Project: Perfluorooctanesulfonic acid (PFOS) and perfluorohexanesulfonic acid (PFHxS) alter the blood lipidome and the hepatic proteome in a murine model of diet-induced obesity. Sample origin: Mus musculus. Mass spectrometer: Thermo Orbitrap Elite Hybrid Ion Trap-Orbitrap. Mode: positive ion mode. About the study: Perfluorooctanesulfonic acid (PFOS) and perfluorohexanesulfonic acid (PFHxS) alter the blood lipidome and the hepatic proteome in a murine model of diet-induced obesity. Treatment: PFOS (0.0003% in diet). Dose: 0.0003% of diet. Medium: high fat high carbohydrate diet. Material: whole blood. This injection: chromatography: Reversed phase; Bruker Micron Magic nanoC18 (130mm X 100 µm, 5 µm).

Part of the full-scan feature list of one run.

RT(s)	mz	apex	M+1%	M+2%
1734	570.340	1.1e3	-	-
1734	374.102	1.0e3	-	-
1734	439.230	8.3e2	-	-
1734	479.228	6.2e2	-	-
1736	432.257	1.1e3	-	-
1739	419.030	1.1e3	-	-
1739	352.181	8.3e2	-	-
1739	548.328	6.5e2	-	-
1741	535.326	1.7e3	77	-
1741	499.179	1.5e3	-	-
1741	431.225	1.0e3	-	-
1741	625.237	9.7e2	-	-
1741	608.210	8.5e2	-	-
1741	699.255	6.2e2	-	-
1742	541.001	1.3e3	84	-
1742	598.130	8.5e2	-	-
1742	399.199	6.2e2	-	-
1745	736.843	8.3e2	-	-
1746	452.870	5.9e3	-	-
1746	454.867	4.0e3	-	-
1746	450.873	2.8e3	-	-
1746	550.217	2.0e3	-	-
1746	456.864	1.8e3	-	-
1746	367.269	8.8e2	-	-
1748	434.882	5.7e3	-	-
1751	670.151	7.9e2	-	-
1753	550.001	9.3e2	148	-
1753	832.241	8.9e2	-	-
1753	561.352	8.3e2	-	-
1753	482.182	6.7e2	-	-
1754	469.105	1.5e3	-	-
1754	467.225	6.6e2	-	-
1756	555.676	1.2e3	-	-
1756	508.101	6.5e2	-	-
1759	494.030	6.7e2	-	-
1762	564.676	1.5e3	85	-
1762	570.351	1.1e3	100	-
1768	358.071	9.6e2	-	-
1770	606.257	2.2e3	38	-
1770	585.027	1.1e3	85	-
1770	438.239	1.0e3	-	-
1770	579.351	9.0e2	165	-
1770	419.283	8.3e2	-	-
1770	568.288	7.4e2	-	-
1770	819.935	6.8e2	-	-
1772	584.276	4.1e3	34	-
1772	433.065	8.0e2	-	-
1772	452.881	6.0e2	-	-
1776	418.280	3.3e3	-	-
1776	624.236	1.8e3	-	-
1776	456.864	6.6e2	-	-
1779	599.703	1.1e3	85	-
1779	517.208	8.9e2	-	-
1779	447.256	7.2e2	-	-
1779	474.093	7.0e2	-	-
1779	366.160	6.8e2	-	-
1779	452.077	6.2e2	-	-
1782	594.027	1.1e3	96	-
1782	541.159	7.2e2	-	-
1782	494.029	6.1e2	-	-
1784	626.233	7.8e2	-	-
1784	499.252	6.7e2	-	-
1787	850.251	3.6e3	67	57
1787	1039.268	2.9e3	60	30
1787	1038.271	2.6e3	-	-
1787	817.211	2.4e3	49	-
1787	507.314	1.9e3	40	-
1787	855.206	1.5e3	-	-
1787	502.359	1.2e3	-	-
1787	614.378	1.2e3	93	-
1787	1186.308	1.2e3	-	-
1787	1259.327	1.1e3	-	-
1787	857.205	7.3e2	-	-
1787	891.230	6.6e2	-	-
1788	620.053	6.1e2	79	-
1791	608.703	9.5e2	123	-
1791	889.233	7.0e2	-	-
1791	535.188	6.2e2	-	-
1792	815.214	4.0e3	75	-
1792	1112.289	9.5e2	-	-
1792	965.251	9.5e2	-	-
1792	725.164	7.1e2	-	-
1794	1261.326	1.3e3	-	-
1794	374.102	1.1e3	-	-
1794	395.204	8.0e2	-	-
1795	356.103	6.5e3	20	-
1795	369.152	1.3e3	-	-
1795	359.204	1.3e3	-	-
1795	569.028	9.8e2	-	-
1795	629.054	8.9e2	115	-
1795	623.712	7.4e2	92	-
1799	623.378	1.6e3	-	-
1799	521.098	9.0e2	-	-
1799	736.843	7.5e2	-	-
1799	508.084	7.0e2	-	-
1799	744.193	6.6e2	-	-
1799	493.014	6.2e2	-	-
1802	399.005	8.8e2	-	-
1802	609.207	6.0e2	-	-
1804	686.199	4.3e3	55	-
1804	564.074	2.3e3	-	-
1804	669.173	2.3e3	-	-
1804	533.191	2.1e3	39	-
1804	616.139	2.0e3	-	-
1804	597.153	9.0e2	-	-
1804	681.228	7.4e2	-	-
1804	552.215	7.1e2	-	-
1804	372.319	7.0e2	-	-
1805	506.104	7.0e3	16	7
1805	613.181	5.1e3	-	-
1805	761.219	9.4e2	-	-
1805	479.043	9.4e2	-	-
1805	643.729	8.4e2	-	-
1805	638.054	7.9e2	73	-
1805	524.371	6.4e2	-	-
1805	691.156	6.1e2	-	-
1807	413.178	1.2e3	-	-
1807	412.045	9.2e2	-	-
1809	452.870	3.0e3	-	-
1809	454.867	2.6e3	-	-
1809	890.233	8.4e2	-	-
1809	450.114	8.4e2	-	-
1809	424.897	6.4e2	-	-
1815	383.080	2.4e3	-	-
1815	653.142	1.0e3	-	-
1815	469.204	7.8e2	-	-
1817	704.378	8.0e2	-	-
1817	369.225	6.4e2	-	-
1817	429.895	6.4e2	-	-
1823	1037.270	2.7e3	-	-
1826	417.040	8.9e2	-	-
1827	399.178	1.6e3	-	-
1829	413.077	4.6e3	-	-
1829	541.159	7.5e2	-	-
1829	598.129	6.6e2	-	-
1831	516.068	9.6e2	-	-
1831	516.319	9.4e2	-	-
1831	511.811	8.9e2	-	-
1831	469.241	6.5e2	-	-
1832	512.062	8.3e2	-	-
1834	443.341	9.0e2	-	-
1839	425.311	4.3e3	28	-
1839	442.338	3.6e3	-	-
1839	448.099	1.0e3	-	-
1839	637.093	8.5e2	-	-
1839	534.970	6.7e2	-	-
1840	434.882	6.8e3	-	-
1840	452.870	5.5e3	-	-
1840	413.078	5.5e3	-	-
1840	454.867	4.4e3	-	-
1840	450.873	2.4e3	-	-
1840	456.864	1.9e3	-	-
1840	436.879	1.7e3	-	-
1840	522.818	1.2e3	-	-
1840	390.254	7.5e2	-	-
1840	433.065	7.4e2	-	-
1840	497.236	7.0e2	-	-
1840	364.181	6.7e2	-	-
1845	534.076	1.1e3	-	-
1847	538.332	9.3e2	-	-
1847	486.363	7.1e2	-	-
1849	533.825	9.1e2	105	-
1851	353.157	2.7e3	17	-
1851	544.831	1.5e3	52	-
1851	491.319	1.2e3	-	-
1851	471.078	7.8e2	-	-
1854	689.158	1.7e3	-	-
1854	652.145	1.7e3	-	-
1854	545.082	1.3e3	-	-
1854	535.077	9.2e2	-	-
1854	351.238	8.9e2	-	-
1854	434.082	7.3e2	-	-
1854	508.101	7.0e2	-	-
1857	459.078	1.6e3	-	-
1857	476.199	1.4e3	-	-
1857	522.278	9.3e2	-	-
1857	560.094	9.2e2	-	-
1857	481.241	9.0e2	-	-
1857	655.122	9.0e2	-	-
1857	421.183	8.6e2	-	-
1857	499.251	7.9e2	-	-
1857	367.136	7.4e2	-	-
1857	615.178	7.1e2	-	-
1857	552.214	6.2e2	-	-
1857	493.241	6.0e2	-	-
1861	447.123	6.8e3	-	-
1861	469.329	2.3e3	-	-
1861	359.102	1.3e3	-	-
1861	427.093	9.0e2	-	-
1861	401.215	7.2e2	-	-
1861	395.304	7.1e2	-	-
1861	420.319	6.9e2	-	-
1861	399.251	6.1e2	-	-
1862	427.194	1.9e3	-	-
1862	698.255	8.8e2	-	-
1862	452.077	6.4e2	-	-
1864	725.164	7.5e2	74	-
1868	566.844	1.1e3	-	-
1868	513.267	6.8e2	-	-
1871	476.109	3.7e3	25	-
